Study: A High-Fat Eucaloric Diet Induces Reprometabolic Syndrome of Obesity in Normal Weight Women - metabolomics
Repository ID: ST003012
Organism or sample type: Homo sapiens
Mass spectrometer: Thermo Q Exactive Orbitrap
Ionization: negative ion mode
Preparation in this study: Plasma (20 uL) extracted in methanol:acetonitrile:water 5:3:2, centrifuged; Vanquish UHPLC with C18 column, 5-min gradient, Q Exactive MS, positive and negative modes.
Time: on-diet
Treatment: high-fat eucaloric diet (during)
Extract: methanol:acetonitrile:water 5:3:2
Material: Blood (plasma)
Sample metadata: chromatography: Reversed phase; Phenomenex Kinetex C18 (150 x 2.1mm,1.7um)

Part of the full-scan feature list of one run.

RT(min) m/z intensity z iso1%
1.11 96.976 1.3e5 - -
1.11 126.030 7.5e4 - -
1.11 165.041 6.4e4 - -
1.11 115.014 6.4e4 - -
1.11 156.998 4.9e4 - -
1.11 65.997 4.0e4 - -
1.11 126.018 3.9e4 - -
1.11 104.024 3.9e4 - -
1.11 170.056 3.6e4 - -
1.11 232.059 3.6e4 - -
1.11 128.045 3.0e4 - -
1.11 156.004 2.9e4 - -
1.11 144.922 2.8e4 - -
1.11 114.030 2.8e4 - -
1.11 107.043 2.8e4 - -
1.11 147.044 2.8e4 - -
1.11 135.030 2.7e4 - -
1.11 260.060 2.7e4 - -
1.11 133.040 2.7e4 - -
1.11 142.025 2.5e4 - -
1.11 197.903 2.5e4 - -
1.11 112.014 2.4e4 - -
1.11 106.013 2.3e4 - -
1.11 126.055 2.1e4 - -
1.11 81.044 2.1e4 - -
1.11 121.051 2.1e4 - -
1.11 136.936 1.8e4 - -
1.11 189.077 1.8e4 - -
1.11 145.024 1.7e4 - -
1.11 123.030 1.7e4 - -
1.11 94.040 1.7e4 - -
1.11 144.040 1.6e4 - -
1.11 92.032 1.6e4 - -
1.11 214.072 1.5e4 - -
1.11 159.066 1.4e4 - -
1.11 157.051 1.4e4 - -
1.11 137.054 1.3e4 - -
1.11 92.964 1.3e4 - -
1.11 181.072 1.3e4 - -
1.11 187.062 1.3e4 - -
1.11 185.118 1.3e4 - -
1.11 126.038 1.3e4 - -
1.11 186.051 1.2e4 - -
1.12 127.014 5.1e4 - -
1.12 84.019 4.1e4 - -
1.12 130.013 2.5e4 - -
1.12 180.041 2.5e4 - -
1.12 167.046 2.3e4 - -
1.12 168.910 2.2e4 - -
1.12 87.027 1.7e4 - -
1.12 157.024 1.7e4 - -
1.12 96.027 1.4e4 - -
1.12 132.019 1.4e4 - -
1.16 235.974 3.2e4 - -
1.16 131.035 1.7e4 - -
1.16 83.026 1.6e4 - -
1.16 107.049 1.4e4 - -
1.20 204.063 2.4e4 - -
1.22 154.946 2.3e5 - -
1.22 116.923 3.3e4 - -
1.22 177.967 2.6e4 - -
1.22 196.905 2.3e4 - -
1.22 115.002 1.9e4 - -
1.22 207.077 1.7e4 - -
1.22 233.924 1.5e4 - -
1.22 131.034 1.5e4 - -
1.22 288.899 1.4e4 - -
1.22 116.053 2.0e4 - -
1.22 211.919 1.4e4 - -
1.28 100.998 1.5e5 - -
1.28 99.990 2.7e4 - -
1.29 85.003 3.6e5 - -
1.29 90.018 8.3e4 - -
1.29 124.014 3.3e4 - -
1.29 110.974 2.4e4 - -
1.29 219.963 1.3e4 - -
1.30 118.926 1.4e5 - -
1.30 232.925 7.9e4 - -
1.30 232.979 6.9e4 - -
1.30 174.961 3.0e4 - -
1.30 310.902 2.6e4 - -
1.30 114.038 2.1e4 - -
1.30 149.060 1.4e4 - -
1.30 133.922 1.3e4 - -
1.30 318.016 1.2e4 - -
1.30 158.938 3.0e4 - -
1.30 169.908 2.9e4 - -
1.30 138.018 1.4e4 - -
1.30 131.035 1.2e4 - -
1.33 97.003 4.7e4 - -
1.33 118.931 4.3e4 - -
1.33 94.003 2.9e4 - -
1.33 118.013 2.6e4 - -
1.33 90.008 2.4e4 - -
1.33 109.003 2.3e4 - -
1.33 115.001 1.8e4 - -
1.33 246.888 1.6e4 - -
1.33 80.000 1.5e4 - -
1.33 292.892 1.4e4 - -
1.33 345.002 1.3e4 - -
